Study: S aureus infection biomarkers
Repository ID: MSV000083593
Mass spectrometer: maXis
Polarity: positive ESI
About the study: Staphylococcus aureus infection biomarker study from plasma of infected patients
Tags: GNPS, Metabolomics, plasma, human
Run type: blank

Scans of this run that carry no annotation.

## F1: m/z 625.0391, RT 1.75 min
strong (>30%): 622.0287
medium (5-30%): 623.0322 540.0063 477.9892 558.0174
weak (<5%): 475.9921 393.9721 541.0092 413.9756 455.9875 331.9558

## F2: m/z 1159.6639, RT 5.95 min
strong (>30%): 416.2114 136.0766 248.1229 120.0790
medium (5-30%): 417.2167 398.2042 702.3483 440.2139 230.1116 288.1574 556.2714 169.0969 147.0764 283.1488 270.1458 234.1229 129.1004 231.0962 252.1343 381.1663 219.1528 401.2194 511.2617 101.0684 628.3317 399.2035 229.1029 137.0751 311.1356 121.0814 568.3156 223.1025 249.1276 383.1949 427.2241 271.1732

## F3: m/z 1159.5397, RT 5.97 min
strong (>30%): 416.2131 120.0789 248.1252 136.0753 270.1458 398.2026 147.0730
medium (5-30%): 288.1517 129.1026 417.2152 399.2122 815.4232 169.0936 251.1052 247.1412 556.2840 270.1221 311.1263 702.3408 684.3324 254.1426 287.1357 187.1048 230.1135 223.1040 201.1206 215.1390 234.1252 271.1467 121.0840 229.1120 283.1398 440.2099 498.2361 225.1134 400.2024

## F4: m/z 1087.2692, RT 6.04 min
strong (>30%): 120.0784 416.2124 248.1232 136.0736 147.0740 270.1446 230.1118
medium (5-30%): 417.2172 288.1498 169.0966 398.1941 262.1171 440.2088 684.3254 234.1239 223.1064 129.1023 231.1062 216.0977 219.1496 311.1384 702.3471 141.1005 556.2835 148.0775 201.1194 283.1387 427.1953 379.1592 247.1431 137.0796 557.2609 544.2679 184.0704 399.2084 173.0847

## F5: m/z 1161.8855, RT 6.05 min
strong (>30%): 416.2138 120.0799 248.1265 136.0748 147.0754
medium (5-30%): 398.2032 169.0975 129.0999 216.1007 288.1578 417.2253 101.0704 201.1275 417.2101 223.1083 270.1480 377.1784 219.1464 455.2263 230.1149 400.2179 702.3258 262.1151 137.0748 212.0996 440.2128 229.1187 815.4234 544.2673 183.1460 319.1583 165.1020 556.2628 330.1734 231.1013 283.1453

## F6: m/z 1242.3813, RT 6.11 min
strong (>30%): 416.2140 248.1249
medium (5-30%): 398.2019 136.0745 288.1556 147.0745 120.0787 417.2166 169.0983 121.0834 234.1222 702.3536 262.1225 399.2044 270.1436 381.1751 684.3320 703.3408 233.1659 283.1547 230.1121 129.0986 229.1179 382.2079 945.4821 311.1354 219.1549 216.0982 365.1780 544.2723 226.1222 815.4234 276.1362 212.1036 376.1840 269.1282

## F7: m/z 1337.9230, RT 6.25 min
strong (>30%): 416.2130 248.1234
medium (5-30%): 147.0781 230.1129 417.2121 270.1411 136.0711 120.0771 440.2105 169.0957 187.1071 398.1979 399.2043 184.0668 702.3318 130.0479 288.1540 297.1589 170.0944 402.1991 401.1992 645.3035 684.3519 526.2576 383.1924 418.2177 203.0992 231.0976 270.1076 359.1576 379.1617
weak (<5%): 269.1192 815.4197 525.2980 209.0838 544.2548

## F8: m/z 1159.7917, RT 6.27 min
strong (>30%): 416.2128 136.0758 120.0779 147.0759 248.1213 288.1559
medium (5-30%): 398.2031 270.1431 169.0958 440.2143 129.1014 417.2242 137.0796 702.3446 230.1102 269.1241 201.1246 121.0832 247.1471 101.0683 130.0468 283.1474 376.1918 287.1317 184.0695 944.4615 381.1677 297.1651 527.2474 234.1094 815.4362 212.0963 261.1683 186.1268 271.1454 173.1226

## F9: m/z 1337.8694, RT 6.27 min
strong (>30%): 416.2142 248.1264
medium (5-30%): 147.0713 288.1532 136.0734 417.2204 184.0700 398.2005 169.0968 270.1449 120.0799 219.1473 399.2040 216.0956 544.2698 702.3375 383.1860 556.2799 130.0499 319.1609 129.1013 455.2200 418.2261 1333.9857 230.1098 879.4657 249.1241 254.1519 272.1599 558.2715 131.0736 187.1073 262.1137 626.2851 119.0517 685.3373

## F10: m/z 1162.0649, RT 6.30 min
strong (>30%): 416.2095 248.1222 136.0747 120.0793 147.0764
medium (5-30%): 234.1205 398.1930 169.0956 270.1419 288.1564 130.0492 230.1084 376.1880 417.2164 379.1627 544.2687 440.2113 399.1825 287.1339 283.1404 319.1652 702.3416 87.0529 187.1054 136.0566 215.1426 816.4324 229.1182 201.1198 382.2072 512.2535 457.2487 231.1006 251.0918 418.2079 84.0423

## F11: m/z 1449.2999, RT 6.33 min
strong (>30%): 416.2109
medium (5-30%): 270.1461 248.1234 417.2129 288.1583 398.2010 169.0931 147.0757 400.2312 120.0782 184.0708 129.1027 399.1392 234.1146 342.2007 302.1407 511.2606 141.0964 274.0900 633.3506 203.0808 1319.6423 130.0458 1442.3656 136.0749 127.0918 1436.3009 410.2020 272.1676 271.1458 544.2872 269.1203 348.2008 1446.8947 230.1007
weak (<5%): 416.1487

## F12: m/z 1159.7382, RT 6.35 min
strong (>30%): 416.2137 136.0749 120.0799 248.1215
medium (5-30%): 270.1432 129.1007 147.0758 288.1521 417.2205 169.0917 219.1474 398.2053 702.3461 230.1095 254.1487 251.1012 247.1394 440.2137 231.0940 398.1656 234.1206 216.0932 455.2325 276.1319 130.0463 376.1919 311.1379 382.2004 645.3293 209.0945 400.2252 610.3164 815.4274 283.1469 262.1152 330.1652

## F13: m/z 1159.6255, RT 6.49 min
strong (>30%): 416.2138 136.0739 248.1249 120.0799 270.1478 398.1935
medium (5-30%): 417.2165 169.0930 147.0749 440.2116 173.1278 702.3448 416.1673 130.0526 283.1404 229.1180 556.2702 422.2087 219.1544 215.1379 213.0870 214.1179 119.0474 276.1352 311.1383 545.2637 121.0830 234.1153 780.5270 376.1867 223.1030 288.1495 544.2762 445.2174 231.0936 262.1182

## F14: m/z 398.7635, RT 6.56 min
strong (>30%): 337.2027 319.1954 163.0166
medium (5-30%): 184.0721 339.2167 338.2076 331.2133 313.2046 181.0282 321.2068 98.9825 295.1961 322.2139 240.0301 124.9945 136.9949 357.2372 222.0950 133.9763 116.9713 171.0216

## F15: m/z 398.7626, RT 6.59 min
strong (>30%): 337.2040 319.1904
medium (5-30%): 86.0957 163.0146 331.2109 338.2126 124.9978 355.2116 184.0745 313.2147 339.2238 258.0445 95.0831 339.1933 166.0618 224.1022 179.0355 198.9667
weak (<5%): 216.9740

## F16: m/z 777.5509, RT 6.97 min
strong (>30%): 184.0728 146.9803 597.4847
medium (5-30%): 721.4787 502.3276 575.5029 478.3226 185.0751 576.5047 722.5025 479.3343 598.4913
weak (<5%): 385.2701 164.9853 124.9974 465.2274 98.9788 774.6074 86.0960 183.0591 505.3476 164.0244 504.3400

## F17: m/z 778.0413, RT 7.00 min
strong (>30%): 184.0723 146.9792 597.4881
medium (5-30%): 721.4773 575.5007 598.4890 502.3226 478.3307 722.4875 503.3225
weak (<5%): 185.0753 723.4995 576.5143 576.4855 597.4039 104.1076 577.5148 419.2685 465.2313 239.2327 504.3430 441.2261 689.6800 477.2162 644.6096 264.2590 443.2591

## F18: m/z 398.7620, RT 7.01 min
strong (>30%): 337.2051 319.1934
medium (5-30%): 184.0729 163.0168 338.2105 313.1993 339.2180 124.9995 331.2126 181.0271 321.2076 198.9675 295.1945 86.0932 257.1039 189.0448 264.2721
weak (<5%): 340.2236 320.1908 162.9469 115.9627 355.1912 357.2398 136.9332 239.0859 258.0359 216.9763 335.1939 341.1872 81.0693 332.2191 179.0274 331.9654 164.0247 281.1358 311.2942

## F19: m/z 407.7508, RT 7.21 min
strong (>30%): 184.0721
medium (5-30%): 163.0125 264.2648 262.2531 124.9982 335.1564 191.0002 182.9969 333.1520 189.0074 241.0532 174.9889 187.0091 334.1774 353.1864 153.0210 181.0275 205.0145 199.0005 169.0301 157.0139 165.0202 225.0422
weak (<5%): 155.9948 179.0376 166.9891 179.0036 91.0556 184.9901 158.9905 167.0496 207.0676 265.0621 272.9904 295.1851 222.9899

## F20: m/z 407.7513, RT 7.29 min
strong (>30%): 184.0722 124.9982
medium (5-30%): 189.0063 163.0122 262.2547 331.2198 334.1720 185.0022 174.9879 335.1638 203.0225 264.2704 336.1695 225.0399 191.0025 263.2556 86.0960 333.1430 164.9983 176.9877 205.0167 313.1953 253.0862 187.0052 126.9835 181.0382 182.9906 239.2363 190.0075 240.0979 155.0277 102.0897 195.0677 227.0391 149.0119 242.0127

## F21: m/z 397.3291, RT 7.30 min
strong (>30%): 337.2032 319.1915
medium (5-30%): 338.2094 313.2010 163.0132 184.0720 339.2168 331.2142 124.9992 86.0944 295.1883 355.2175 181.0344 166.0623
weak (<5%): 320.1960 198.9685 109.0898 257.1081 164.0187 98.9842 180.9572 216.9784 314.2095 253.0963 357.2168 262.2536 108.9779

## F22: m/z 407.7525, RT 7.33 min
strong (>30%): 184.0713 163.0157
medium (5-30%): 262.2524 189.0026 334.1670 185.0113 174.9918 335.1691 124.9995 170.9964 264.2673 157.0137 86.0989 186.9966 199.0251 197.0111 333.1514 184.9814 176.9850 229.0307 257.9993 191.0394 191.0025 104.1043 150.9866 163.9842 284.0154
weak (<5%): 227.0026 353.1867 203.0070 207.0081 263.2507 124.9781 265.2715 226.0549 274.0026

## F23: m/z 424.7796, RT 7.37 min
strong (>30%): 343.1926
medium (5-30%): 344.1953 184.0698 163.0158 361.1999 367.1988 337.2127 345.2015 216.9776 362.2196 151.0435 363.2159 95.0866 198.9654 190.9637 262.2585 337.1834 169.0164 253.0714 313.2007 104.1032

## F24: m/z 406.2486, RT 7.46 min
strong (>30%): 184.0710 163.0133 124.9997
medium (5-30%): 189.0041 174.9856 262.2472 140.9829 335.1625 157.0061 334.1626 181.0255 190.9981 86.0982 264.2679 169.0148 203.0205 239.0619 145.0159 313.1994 167.0020 263.2599 131.0014 142.9821 257.9955 167.0359 170.9762 187.0041 170.9938 225.0361 184.9984 229.0339 354.1809 199.0250 253.0797
weak (<5%): 182.9915 164.9941

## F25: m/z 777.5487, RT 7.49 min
strong (>30%): 184.0713 146.9798 597.4837 721.4741
medium (5-30%): 575.4989 478.3302 502.3247 598.4888 185.0759 576.5065 722.4846 721.3941 239.2352 479.3282 465.2436
weak (<5%): 504.3390 263.2339 385.2786 505.3529 441.2300 599.5015 503.3413 149.1337 109.1033 737.4332 163.0133 720.5376 107.0867 576.4439 419.2493 147.9818 596.5466

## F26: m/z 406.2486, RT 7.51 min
strong (>30%): 184.0721
medium (5-30%): 163.0127 335.1645 86.0968 262.2480 124.9981 334.1661 189.0047 157.0148 174.9881 140.9837 185.0744 170.9906 199.0256 201.0247 225.0448 185.0064 142.9998 258.0028 331.1349 184.9874 183.0292 175.9611 333.1536 243.0661 283.2694 313.2021 164.0201 98.9822 203.0249 199.0050 136.9947 166.9939 176.9874 182.9986 334.1378

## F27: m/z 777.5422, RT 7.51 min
strong (>30%): 184.0715 146.9806 597.4860 721.4754
medium (5-30%): 575.4995 502.3269 185.0741 722.4897 598.4885 478.3296
weak (<5%): 576.5182 465.2358 503.3422 577.5133 124.9992 502.2676 263.2369 245.2280 109.1023 575.4178 239.2364 504.3417

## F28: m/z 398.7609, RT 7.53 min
strong (>30%): 337.2029 319.1926
medium (5-30%): 338.2049 163.0157 184.0704 339.2210 331.2149 124.9955 181.0247 320.1883 313.1998 314.2086 136.9996 185.0732
weak (<5%): 264.2648 355.2088 198.9644 86.0928 216.9799 295.1954 180.9431 360.2181 321.2133 107.0460 128.9835 165.0060 217.0703 322.2134 356.2143 80.9737 332.2239 259.1283

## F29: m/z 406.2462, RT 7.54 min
strong (>30%): 184.0717
medium (5-30%): 124.9994 163.0156 262.2525 189.0052 174.9905 182.9918 264.2679 335.1699 176.9843 170.9889 199.0297 142.9986 95.0868 185.0073 183.0321 333.1457 201.0093 334.1650 185.0761 337.1593 203.0211 169.0108 240.1024 211.0198 239.2336 239.0350 152.9854 355.1973 227.0309 241.0514 234.9478 181.0506 122.9737 190.9984 225.0532

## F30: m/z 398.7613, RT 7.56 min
strong (>30%): 337.2054 319.1961 184.0749 163.0165
medium (5-30%): 339.2245 331.2187 313.2040 125.0012 338.2086 355.2182 98.9808 181.0289 355.1944 340.2210 320.1996 104.1018 185.0752 216.9784 258.0379 357.2477
weak (<5%): 314.2104 360.2372 264.2692 162.9446 166.0601 91.0493 250.2594 187.0632 209.0917 179.0248 284.2671 171.0278 322.3509 224.1089 233.1069 375.9549
